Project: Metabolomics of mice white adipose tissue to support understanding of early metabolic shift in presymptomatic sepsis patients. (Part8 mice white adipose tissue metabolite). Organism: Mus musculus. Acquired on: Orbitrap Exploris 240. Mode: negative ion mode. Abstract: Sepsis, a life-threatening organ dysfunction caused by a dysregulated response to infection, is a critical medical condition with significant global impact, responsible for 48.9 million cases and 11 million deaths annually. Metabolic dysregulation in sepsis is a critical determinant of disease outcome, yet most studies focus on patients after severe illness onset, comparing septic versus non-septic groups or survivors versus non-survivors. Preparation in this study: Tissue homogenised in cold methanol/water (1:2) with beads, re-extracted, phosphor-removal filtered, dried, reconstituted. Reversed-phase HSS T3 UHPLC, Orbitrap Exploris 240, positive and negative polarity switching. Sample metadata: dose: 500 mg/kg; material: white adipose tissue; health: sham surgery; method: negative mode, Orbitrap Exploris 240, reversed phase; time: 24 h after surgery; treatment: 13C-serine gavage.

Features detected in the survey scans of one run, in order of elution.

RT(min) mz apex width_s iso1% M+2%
5.59 244.130 1.2e5 3 - -
5.59 367.960 8.9e4 3 - -
5.59 306.999 8.1e4 3 - -
5.59 300.963 7.5e4 4 - -
5.59 630.866 6.4e4 3 - -
5.59 316.964 6.2e4 3 - -
5.59 426.929 4.5e4 4 - -
5.60 376.981 1.8e5 5 - -
5.60 392.035 1.7e5 3 - -
5.60 288.937 1.3e5 3 - -
5.60 387.237 7.9e4 3 - -
5.60 290.934 6.7e4 3 - -
5.60 366.952 6.7e4 5 - -
5.60 321.972 6.7e4 3 - -
5.60 359.194 5.4e4 2 - -
5.60 422.987 5.1e4 3 - -
5.60 324.914 4.7e4 3 - -
5.60 359.230 4.4e4 3 - -
5.60 408.178 3.9e4 5 - -
5.61 168.836 8.7e4 34 - -
5.61 172.830 7.6e4 32 - -
5.61 274.859 5.5e4 52 - -
5.61 415.231 4.9e4 3 - -
5.61 158.908 4.7e4 6 - -
5.62 134.988 9.0e4 43 - -
5.62 286.177 6.9e4 3 - -
5.63 258.146 1.4e5 3 - -
5.63 210.950 5.4e4 45 - -
5.64 201.124 2.0e5 3 - -
5.64 339.838 7.3e4 38 - -
5.64 686.142 4.0e4 5 - -
5.65 256.955 1.2e5 58 - -
5.65 189.858 1.2e5 34 - -
5.65 330.167 6.3e4 3 - -
5.65 288.157 5.2e4 3 - -
5.65 210.867 4.1e4 43 - -
5.66 302.136 5.3e4 3 - -
5.66 316.152 4.1e4 4 - -
5.68 396.127 2.1e5 3 - -
5.68 317.126 5.9e4 3 - -
5.68 424.058 5.1e4 3 - -
5.68 414.029 4.2e4 3 - -
5.69 187.109 1.1e5 3 - -
5.69 316.036 9.0e4 3 - -
5.69 306.008 8.6e4 3 - -
5.69 272.162 6.4e4 3 - -
5.69 341.984 5.1e4 3 - -
5.70 128.878 2.1e5 82 - -
5.70 172.868 2.0e5 82 - -
5.70 187.861 1.7e5 34 - -
5.70 185.845 1.2e5 70 - -
5.70 492.247 6.2e4 3 - -
5.70 360.178 5.1e4 3 - -
5.70 250.884 4.4e4 50 - -
5.71 435.236 5.4e4 3 - -
5.71 174.865 4.2e4 56 - -
5.72 205.840 2.9e5 12 - -
5.72 100.934 2.4e5 12 - -
5.72 161.850 1.2e5 12 - -
5.72 163.847 1.0e5 24 - -
5.72 209.834 9.9e4 12 - -
5.72 231.135 9.3e4 3 - -
5.72 197.808 7.6e4 13 - -
5.72 257.819 7.5e4 23 - -
5.72 195.811 6.8e4 13 - -
5.72 187.873 6.6e4 12 - -
5.72 815.391 5.7e4 3 - -
5.72 332.183 5.6e4 5 - -
5.72 119.908 5.5e4 3 - -
5.72 228.846 5.2e4 12 - -
5.72 213.873 5.2e4 13 - -
5.72 283.856 4.1e4 12 - -
5.73 221.842 1.6e5 26 - -
5.73 530.130 1.2e5 3 - -
5.73 346.162 8.5e4 3 - -
5.73 148.879 6.9e4 12 - -
5.73 255.822 6.4e4 24 - -
5.74 293.885 5.0e4 12 - -
5.74 162.893 4.3e4 38 - -
5.74 189.870 4.1e4 25 - -
5.76 229.874 2.8e5 34 - -
5.76 219.845 2.2e5 32 - -
5.76 123.902 1.1e5 36 - -
5.76 371.266 9.7e4 3 - -
5.76 231.871 9.6e4 34 - -
5.76 257.913 8.9e4 62 - -
5.76 494.790 7.4e4 34 33 -
5.76 129.867 7.1e4 26 - -
5.76 223.902 6.8e4 33 - -
5.76 199.899 6.8e4 29 - -
5.76 265.851 5.4e4 32 - -
5.76 285.909 5.1e4 44 - -
5.76 212.882 4.1e4 28 - -
5.76 159.869 4.1e4 70 - -
5.77 207.837 2.7e5 12 - -
5.77 207.931 2.4e5 36 - -
5.77 239.903 2.0e5 76 - -
5.77 197.902 1.7e5 26 - -
5.77 170.833 1.2e5 33 - -
5.77 219.863 9.2e4 12 - -
5.77 238.875 8.2e4 12 - -
5.77 133.907 7.7e4 32 - -
5.77 153.912 4.9e4 13 - -
5.77 279.905 3.9e4 26 - -
5.78 279.135 1.5e5 3 - -
5.78 101.941 1.2e5 52 - -
5.78 511.793 7.9e4 27 - -
5.78 303.913 5.6e4 21 - -
5.79 358.198 7.5e4 5 - -
5.79 421.209 7.0e4 3 - -
5.79 465.787 6.7e4 32 45 -
5.79 330.167 5.6e4 3 - -
5.79 380.942 4.9e4 3 - -
5.80 317.020 2.4e5 3 - -
5.80 308.000 2.3e5 2 - -
5.80 490.126 2.3e5 3 - -
5.80 344.965 2.0e5 3 - -
5.80 343.976 1.7e5 3 - -
5.80 88.040 1.6e5 3 - -
5.80 272.023 1.0e5 3 - -
5.80 318.029 9.7e4 3 - -
5.80 345.972 9.1e4 3 - -
5.80 288.067 8.1e4 3 - -
5.80 596.294 7.3e4 3 86 -
5.80 329.998 7.1e4 3 - -
5.80 309.997 6.9e4 3 - -
5.80 417.953 6.0e4 3 - -
5.80 403.068 5.8e4 3 - -
5.80 304.996 5.7e4 3 - -
5.80 385.008 5.4e4 3 - -
5.80 378.945 5.2e4 3 - -
5.80 365.974 4.7e4 3 - -
5.80 269.019 4.6e4 3 - -
5.81 382.101 2.2e5 3 - -
5.81 377.183 2.1e5 3 17 -
5.81 589.286 1.8e5 3 81 -
5.81 380.031 1.0e5 3 - -
5.81 370.002 9.5e4 3 - -
5.81 359.974 6.1e4 3 - -
5.81 380.183 4.2e4 3 - -
5.82 247.112 2.2e5 3 - -
5.82 136.863 1.2e5 38 - -
5.83 286.177 6.7e4 5 - -
5.83 210.884 5.0e4 43 - -
5.85 245.114 1.7e5 3 - -
5.85 227.104 7.4e4 3 - -
5.85 332.031 6.8e4 3 - -
5.85 207.976 5.4e4 81 - -
5.85 252.916 5.2e4 26 - -
5.85 224.896 4.8e4 13 - -
5.85 322.003 4.1e4 3 - -
5.85 130.087 4.0e4 3 - -
5.86 366.016 8.4e4 3 - -
5.86 355.987 6.4e4 3 - -
5.86 203.886 4.8e4 20 - -
5.87 325.989 2.3e5 3 - -
5.87 327.986 1.3e5 3 - -
5.87 301.049 8.3e4 3 - -
5.87 300.042 8.0e4 3 - -
5.87 240.855 7.0e4 34 - -
5.87 269.112 4.1e4 3 - -
5.88 233.097 1.1e5 3 - -
5.88 185.884 4.1e4 34 - -
5.89 330.052 1.5e5 3 - -
5.89 320.023 1.4e5 3 - -
5.89 304.130 8.3e4 3 - -
5.89 356.000 7.8e4 3 - -
5.89 136.872 3.9e4 37 - -
5.89 357.997 3.9e4 3 - -
5.90 445.194 4.0e4 3 - -
5.91 183.848 1.8e5 61 - -
5.91 279.084 1.7e5 3 - -
5.91 153.900 1.2e5 70 - -
5.91 238.858 1.1e5 33 - -
5.91 275.880 5.9e4 33 - -
5.91 318.110 5.8e4 3 - -
5.91 391.198 5.3e4 3 - -
5.91 204.897 5.1e4 61 - -
5.91 141.868 5.1e4 34 - -
5.91 233.861 4.8e4 33 - -
5.91 340.836 4.4e4 13 - -
5.91 155.897 4.1e4 34 - -
5.92 542.241 6.5e4 3 - -
5.92 251.949 4.2e4 3 - -
5.94 343.130 9.3e4 2 - -
5.94 91.912 5.9e4 34 - -
5.94 453.786 5.4e4 32 - -
5.94 179.936 5.4e4 26 - -
5.94 123.878 5.1e4 13 - -
5.95 311.107 1.2e5 4 - -
5.95 201.889 8.0e4 10 - -
5.95 656.715 5.5e4 22 - -
5.95 776.384 4.4e4 3 - -
5.96 374.078 1.4e5 3 - -
5.96 364.049 1.3e5 3 - -
5.96 354.021 7.8e4 3 - -
5.96 298.835 5.0e4 26 - -
5.96 93.035 4.7e4 3 - -
5.96 286.177 4.1e4 3 - -
5.97 412.220 2.7e5 3 24 -
5.98 241.119 9.4e4 3 - -
5.98 358.047 8.2e4 3 - -
5.98 707.841 5.7e4 3 48 -
5.98 865.384 4.6e4 3 - -
5.99 358.198 6.3e4 3 - -
6.00 868.413 1.7e5 3 123 -
6.01 267.081 6.3e4 3 - -
6.01 355.969 4.0e4 3 - -
6.03 332.125 9.7e4 3 - -
6.03 344.031 5.7e4 3 - -
6.03 130.087 5.4e4 3 - -
6.04 300.193 1.7e5 3 - -
6.04 414.186 8.1e4 3 - -
6.04 636.110 7.7e4 3 - -
6.05 227.140 1.1e5 13 - -
6.05 308.864 7.6e4 71 - -
6.05 373.173 5.2e4 4 - -
6.05 134.875 4.0e4 50 - -
6.05 130.875 3.9e4 56 - -
6.06 319.097 1.7e5 3 - -
6.06 321.985 6.6e4 3 - -
6.06 332.014 6.6e4 2 - -
6.07 129.056 2.3e5 4 - -
6.07 348.160 9.5e4 2 - -
6.07 350.021 8.2e4 3 - -
6.07 339.992 5.8e4 3 - -
6.07 319.984 5.6e4 4 - -
6.07 274.986 4.5e4 3 - -
6.07 264.957 4.0e4 3 - -
6.08 703.833 2.8e5 3 84 -
6.08 467.263 4.5e4 3 - -
6.09 127.870 2.6e5 31 - -
6.09 428.252 7.9e4 3 - -
6.09 423.037 5.2e4 3 - -
6.09 443.226 4.4e4 3 - -
6.10 171.012 2.1e5 4 - -
6.10 375.171 8.5e4 3 - -
6.10 405.251 7.1e4 3 - -
6.10 302.172 6.9e4 3 - -
6.10 445.054 6.6e4 3 - -
6.10 487.253 6.3e4 2 - -
6.10 318.149 6.1e4 4 - -
6.10 345.177 4.7e4 3 - -
6.11 357.251 2.6e5 3 - -
6.11 374.078 2.4e5 6 - -
6.11 292.130 2.1e5 3 - -
6.11 364.049 2.1e5 3 16 26
6.11 330.204 1.2e5 3 - -
6.11 688.366 1.1e5 3 72 -
6.11 354.020 9.5e4 3 - -
6.11 387.189 4.8e4 3 - -
6.13 221.093 2.3e5 3 - -
6.13 674.343 2.2e5 3 65 -
6.13 599.316 1.3e5 3 73 -
6.13 102.934 5.1e4 30 - -
6.13 201.124 4.9e4 5 - -
6.13 366.016 4.7e4 3 - -
6.13 237.101 4.1e4 5 - -
6.14 406.050 3.0e5 3 - -
6.14 396.022 2.2e5 3 - -
6.14 288.157 1.3e5 3 - -
6.14 315.117 1.3e5 5 13 -
6.14 712.337 1.1e5 3 70 -
6.14 346.162 1.1e5 3 - -
6.14 385.993 8.6e4 3 - -
6.14 320.162 8.2e4 3 - -
6.14 398.019 7.9e4 3 - -
6.14 329.183 5.0e4 5 - -
6.14 408.178 4.0e4 3 - -
6.15 261.092 1.6e5 3 - -
6.15 260.104 1.4e5 3 - -
6.15 875.421 1.0e5 3 115 -
6.15 274.120 8.0e4 3 - -
6.15 316.151 6.2e4 3 - -
6.15 375.083 6.0e4 5 - -
6.15 156.103 4.4e4 5 - -
6.16 349.013 2.6e5 3 - -
6.16 338.984 1.2e5 3 - -
6.16 433.176 1.0e5 3 - -
6.16 394.011 9.4e4 3 - -
6.16 337.976 9.3e4 3 - -
6.16 300.193 9.1e4 3 - -
6.16 271.070 9.0e4 3 - -
6.16 350.172 7.8e4 3 - -
6.16 417.000 7.6e4 3 - -
6.16 385.257 7.3e4 3 - -
6.16 319.052 6.4e4 3 - -
6.16 378.167 6.3e4 3 - -
6.16 494.944 5.8e4 3 - -
6.16 329.081 5.1e4 6 - -
6.16 355.028 4.9e4 5 - -
6.17 421.126 1.7e5 3 - -
6.17 145.051 1.5e5 3 - -
6.17 552.783 1.0e5 3 64 -
6.17 366.215 1.0e5 3 - -
6.17 542.263 9.9e4 3 - -
6.17 277.123 8.4e4 3 - -
6.17 394.162 7.3e4 3 - -
6.18 817.396 1.1e5 3 104 -
6.18 859.407 8.6e4 3 55 -
6.18 318.167 5.2e4 3 - -
6.19 370.002 1.5e5 3 - -
6.19 261.978 7.6e4 3 - -
6.19 315.927 6.7e4 3 - -
6.19 142.051 5.6e4 5 - -
6.19 317.924 4.6e4 3 - -
6.19 173.082 4.4e4 5 - -
6.19 330.113 4.2e4 3 - -
6.20 380.031 2.0e5 3 - -
6.20 364.036 1.7e5 3 - -
6.20 354.007 1.3e5 3 - -
6.20 379.112 8.8e4 3 - -
6.20 251.949 7.2e4 3 - -
6.20 359.974 6.0e4 3 - -
6.20 389.984 5.8e4 3 - -
6.20 241.921 5.5e4 3 - -
6.20 882.461 4.4e4 2 - -
6.20 243.033 4.1e4 3 - -
6.21 405.251 1.3e5 3 - -
6.21 371.230 7.3e4 3 - -
6.21 485.223 6.0e4 3 - -
6.21 274.986 6.0e4 3 - -
6.21 272.161 4.1e4 5 - -
6.22 392.183 2.7e5 3 23 -
6.22 388.173 1.1e5 3 - -
6.22 319.984 6.1e4 3 - -
6.25 302.172 1.3e5 3 - -
6.25 402.149 4.8e4 3 - -
6.26 406.050 1.1e5 3 - -
6.26 330.167 1.0e5 5 - -
6.26 396.022 8.2e4 3 - -
6.26 322.141 6.6e4 3 - -
6.26 341.183 5.4e4 4 - -
6.27 352.151 4.3e4 3 - -
6.27 444.196 4.0e4 3 - -
6.29 279.099 2.8e5 3 - -
6.29 471.208 2.5e5 3 - -
6.29 261.088 2.1e5 3 - -
6.29 393.191 1.4e5 3 37 -
6.29 627.296 9.1e4 3 - -
6.29 357.214 8.2e4 3 - -
6.29 420.210 7.8e4 3 - -
6.29 360.178 6.5e4 3 - -
6.29 575.756 4.9e4 3 - -
6.30 291.885 1.3e5 3 - -
6.30 282.989 1.2e5 3 - -
6.30 358.198 1.1e5 3 - -
6.30 293.883 1.0e5 3 - -
6.30 542.245 7.5e4 3 - -
6.30 300.193 7.4e4 3 - -
6.30 379.930 5.9e4 2 - -
6.30 273.146 5.8e4 3 - -
6.31 407.194 1.4e5 3 - -
6.31 450.095 9.9e4 3 - -
6.31 824.405 9.5e4 3 64 -
6.31 464.229 5.9e4 3 - -
6.31 158.082 5.5e4 4 - -
6.32 558.236 2.9e5 2 - -
6.32 356.017 1.8e5 3 - -
6.32 329.081 1.6e5 3 - -
6.32 319.052 1.5e5 3 - -
6.32 343.149 1.3e5 3 - -
6.32 328.073 1.2e5 3 - -
6.32 828.950 1.2e5 3 72 -
6.32 357.251 1.2e5 3 - -
6.32 372.083 1.2e5 3 - -
6.32 355.028 1.1e5 3 - -
6.32 366.215 1.1e5 3 - -
6.32 331.081 9.2e4 2 - -
6.32 442.065 8.6e4 3 - -
6.32 316.151 8.1e4 2 - -
6.32 511.234 7.5e4 3 61 -
6.32 357.025 7.5e4 3 - -
6.32 387.055 6.1e4 3 - -
6.32 318.044 5.9e4 2 - -
6.32 362.054 5.5e4 3 - -
6.32 415.220 5.5e4 3 - -
6.32 475.011 5.3e4 3 - -
6.32 356.144 4.6e4 3 - -
6.34 293.151 2.8e5 3 - -
6.34 378.204 7.4e4 3 - -
6.34 314.209 6.8e4 3 - -
6.34 596.207 5.7e4 3 - -
6.34 438.073 5.0e4 3 - -
6.35 267.081 2.1e5 3 - -
6.35 385.257 7.1e4 3 - -
6.35 852.447 5.3e4 3 96 -
6.35 444.196 4.5e4 2 - -
6.36 724.880 1.1e5 3 86 -
6.36 290.115 9.4e4 3 - -
6.36 652.841 6.3e4 3 - -
6.36 427.175 6.0e4 3 - -
6.37 505.192 1.4e5 3 - -
6.37 472.278 1.2e5 2 - -
6.37 454.194 5.7e4 4 - -
6.38 408.063 1.0e5 3 - -
6.38 317.126 8.8e4 3 - -
6.38 398.033 6.2e4 3 - -
6.38 501.182 5.4e4 3 - -
6.38 387.189 5.1e4 4 - -
